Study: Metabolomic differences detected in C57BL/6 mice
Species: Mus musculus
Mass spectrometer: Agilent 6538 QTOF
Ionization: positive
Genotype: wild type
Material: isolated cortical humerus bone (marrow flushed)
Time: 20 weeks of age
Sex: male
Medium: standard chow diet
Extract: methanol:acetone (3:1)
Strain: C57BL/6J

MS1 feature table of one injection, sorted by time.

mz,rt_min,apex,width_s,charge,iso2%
655.349,3.98,2.5e3,7,-,-
268.257,3.98,1.3e3,10,-,-
610.859,4.00,4.4e3,11,2,-
669.302,4.00,2.5e3,8,-,-
305.154,4.00,1.9e3,14,-,-
131.959,4.00,1.6e3,12,-,-
1213.692,4.02,3.7e3,14,1,47
569.848,4.02,3.4e3,18,-,-
397.139,4.02,3.0e3,14,-,-
294.221,4.04,9.6e3,18,-,-
229.149,4.04,8.9e3,23,-,-
624.341,4.04,4.8e3,11,-,-
292.208,4.04,4.4e3,19,-,-
513.893,4.04,4.4e3,12,-,-
555.232,4.04,4.1e3,10,-,-
392.902,4.04,3.6e3,8,-,-
243.177,4.04,3.3e3,22,-,-
115.048,4.04,3.3e3,14,-,-
349.930,4.04,3.2e3,12,-,-
865.838,4.04,3.0e3,25,-,-
1026.814,4.04,2.5e3,25,-,-
185.162,4.04,2.5e3,16,-,-
573.057,4.04,2.1e3,11,-,-
627.822,4.04,2.1e3,7,-,-
729.974,4.07,8.7e3,10,-,-
561.000,4.07,8.2e3,11,-,-
620.931,4.07,8.0e3,10,-,-
892.944,4.07,8.0e3,8,1,49
767.927,4.07,6.5e3,11,-,-
263.143,4.07,6.1e3,10,-,-
588.985,4.07,6.1e3,12,-,-
426.064,4.07,5.7e3,11,-,-
1083.899,4.07,5.4e3,10,-,-
459.964,4.07,5.4e3,10,-,-
930.897,4.07,4.8e3,10,-,-
366.896,4.07,4.6e3,29,-,-
735.981,4.07,4.5e3,10,-,-
422.003,4.07,4.3e3,8,-,-
872.959,4.07,4.0e3,8,-,-
529.094,4.07,3.9e3,10,-,-
723.963,4.07,3.7e3,10,-,-
539.262,4.07,3.5e3,10,-,-
674.856,4.07,3.5e3,16,-,-
475.935,4.07,3.1e3,8,-,-
1202.905,4.07,3.0e3,5,-,-
1164.949,4.07,2.8e3,7,-,-
1045.951,4.07,2.7e3,7,-,-
507.112,4.07,2.7e3,7,-,-
1001.984,4.07,2.7e3,8,-,-
1101.871,4.07,2.6e3,10,-,-
980.002,4.07,2.6e3,8,-,-
1208.908,4.07,2.5e3,8,-,-
636.909,4.07,2.5e3,8,-,-
551.077,4.07,2.5e3,8,-,-
819.387,4.07,2.5e3,11,-,-
1214.927,4.07,2.5e3,7,-,-
1230.893,4.07,2.4e3,10,-,-
619.130,4.07,2.3e3,7,-,-
451.212,4.07,2.1e3,7,-,-
1028.800,4.07,2.1e3,16,-,-
1041.937,4.07,1.9e3,7,-,-
686.006,4.09,9.6e3,8,-,-
876.970,4.09,9.1e3,10,1,48
539.012,4.09,8.9e3,8,-,-
310.971,4.09,8.6e3,11,-,-
952.878,4.09,8.6e3,10,1,61
171.979,4.09,8.4e3,31,-,-
582.974,4.09,8.0e3,8,-,-
567.004,4.09,7.7e3,10,-,-
839.016,4.09,7.2e3,10,-,-
251.032,4.09,7.1e3,10,-,-
870.959,4.09,6.6e3,10,-,-
244.089,4.09,5.8e3,10,-,-
745.950,4.09,5.7e3,10,-,-
404.079,4.09,5.6e3,10,-,-
860.997,4.09,5.4e3,10,-,-
165.971,4.09,5.4e3,8,-,-
848.978,4.09,4.9e3,8,-,-
301.049,4.09,4.9e3,12,-,-
813.019,4.09,4.6e3,8,-,-
1067.924,4.09,4.4e3,8,-,-
451.958,4.09,4.2e3,10,-,-
882.974,4.09,4.1e3,10,-,-
674.865,4.09,3.7e3,12,-,-
598.952,4.09,3.6e3,10,-,-
968.851,4.09,3.6e3,11,-,-
908.919,4.09,3.6e3,8,-,-
819.029,4.09,3.5e3,7,-,-
1061.916,4.09,3.4e3,10,-,-
1039.937,4.09,3.4e3,8,-,-
779.118,4.09,3.4e3,7,-,-
1067.052,4.09,3.2e3,7,-,-
208.112,4.09,3.1e3,14,-,-
841.011,4.09,3.0e3,7,-,-
1085.897,4.09,3.0e3,10,-,-
1126.993,4.09,2.9e3,7,-,-
1224.890,4.09,2.9e3,8,-,-
1083.035,4.09,2.9e3,5,-,-
1148.982,4.09,2.9e3,5,-,-
783.902,4.09,2.8e3,10,-,-
1246.866,4.09,2.8e3,8,-,-
1186.932,4.09,2.8e3,8,-,-
970.851,4.09,2.8e3,10,-,-
932.894,4.09,2.7e3,10,-,-
801.103,4.09,2.6e3,7,-,-
1115.848,4.09,2.6e3,8,-,-
1023.962,4.09,2.6e3,7,-,-
747.946,4.09,2.5e3,7,-,-
1120.985,4.09,2.5e3,5,-,-
1077.884,4.09,2.5e3,10,-,-
906.950,4.09,2.5e3,7,-,-
823.853,4.09,2.4e3,20,-,-
886.933,4.09,2.3e3,5,-,-
698.073,4.09,2.3e3,8,-,-
910.915,4.09,2.3e3,8,-,-
759.959,4.09,2.2e3,8,-,-
296.990,4.09,2.2e3,7,-,-
1144.961,4.09,2.1e3,5,-,-
1248.870,4.09,2.1e3,7,-,-
946.872,4.09,2.0e3,8,-,-
862.990,4.09,1.9e3,10,-,-
1157.830,4.09,1.8e3,20,-,-
1128.987,4.09,1.7e3,5,-,-
785.899,4.09,1.6e3,7,-,-
898.950,4.11,8.7e3,10,1,38
751.955,4.11,8.3e3,11,1,36
914.922,4.11,8.3e3,10,1,42
628.938,4.11,8.0e3,14,-,-
757.966,4.11,6.9e3,8,-,-
333.950,4.11,5.8e3,14,-,-
714.004,4.11,5.1e3,11,-,-
904.959,4.11,4.6e3,10,-,-
1099.873,4.11,4.2e3,10,-,-
922.928,4.11,4.2e3,11,-,-
1012.835,4.11,3.3e3,12,-,-
606.954,4.11,3.2e3,11,-,-
1017.952,4.11,3.0e3,7,-,-
547.019,4.11,2.6e3,7,-,-
279.067,4.11,2.5e3,10,-,-
1142.968,4.11,2.5e3,7,-,-
1055.916,4.11,2.5e3,8,-,-
218.170,4.11,2.4e3,27,-,-
231.164,4.11,2.3e3,18,-,-
1170.957,4.11,2.3e3,7,-,-
1069.923,4.11,2.2e3,7,-,-
676.864,4.11,2.2e3,7,-,-
1210.919,4.11,2.1e3,7,-,-
1063.916,4.11,2.1e3,5,-,-
295.224,4.11,2.0e3,11,-,-
1232.896,4.11,1.9e3,7,-,-
863.414,4.11,1.8e3,8,-,-
155.059,4.11,1.8e3,11,-,-
924.924,4.11,1.5e3,7,-,-
114.062,4.13,9.5e3,19,-,-
847.871,4.13,5.1e3,26,-,-
632.370,4.13,4.2e3,15,-,-
495.231,4.13,4.2e3,16,-,-
996.861,4.13,4.2e3,22,-,-
1010.835,4.13,3.9e3,14,-,-
448.048,4.13,3.9e3,7,-,-
317.978,4.13,3.7e3,11,-,-
821.858,4.13,3.5e3,10,-,-
849.866,4.13,3.4e3,26,-,-
612.966,4.13,3.1e3,25,-,-
921.930,4.13,2.5e3,11,-,-
1117.841,4.13,2.5e3,11,-,-
243.182,4.13,2.4e3,8,-,-
980.884,4.13,2.3e3,25,-,-
923.798,4.13,1.9e3,31,-,-
629.811,4.13,1.9e3,15,-,-
317.209,4.13,1.8e3,19,-,-
1141.861,4.13,1.7e3,10,-,-
1070.794,4.13,1.6e3,19,-,-
652.406,4.13,1.6e3,10,-,-
741.322,4.16,4.1e3,11,-,-
725.349,4.16,3.8e3,11,-,-
220.018,4.16,3.5e3,23,-,-
863.842,4.16,3.4e3,26,-,-
716.851,4.16,3.3e3,25,-,-
261.128,4.16,3.2e3,42,-,-
391.084,4.16,2.5e3,20,-,-
511.209,4.16,2.5e3,19,-,-
776.800,4.16,2.0e3,20,-,-
879.829,4.16,1.9e3,25,-,-
537.906,4.18,7.2e3,27,-,-
553.881,4.18,6.6e3,27,-,-
539.900,4.18,5.1e3,26,-,-
713.326,4.18,2.7e3,10,-,-
470.028,4.18,2.5e3,14,-,-
742.856,4.18,2.3e3,25,1,-
774.805,4.18,2.2e3,22,-,-
815.927,4.18,2.1e3,15,-,-
1028.812,4.18,1.8e3,22,-,-
390.906,4.20,8.8e3,22,-,-
406.881,4.20,7.9e3,26,-,-
226.152,4.20,5.0e3,91,-,-
413.063,4.20,4.8e3,26,-,-
339.009,4.20,4.1e3,11,-,-
647.361,4.20,3.3e3,5,2,-
630.378,4.20,2.8e3,7,-,-
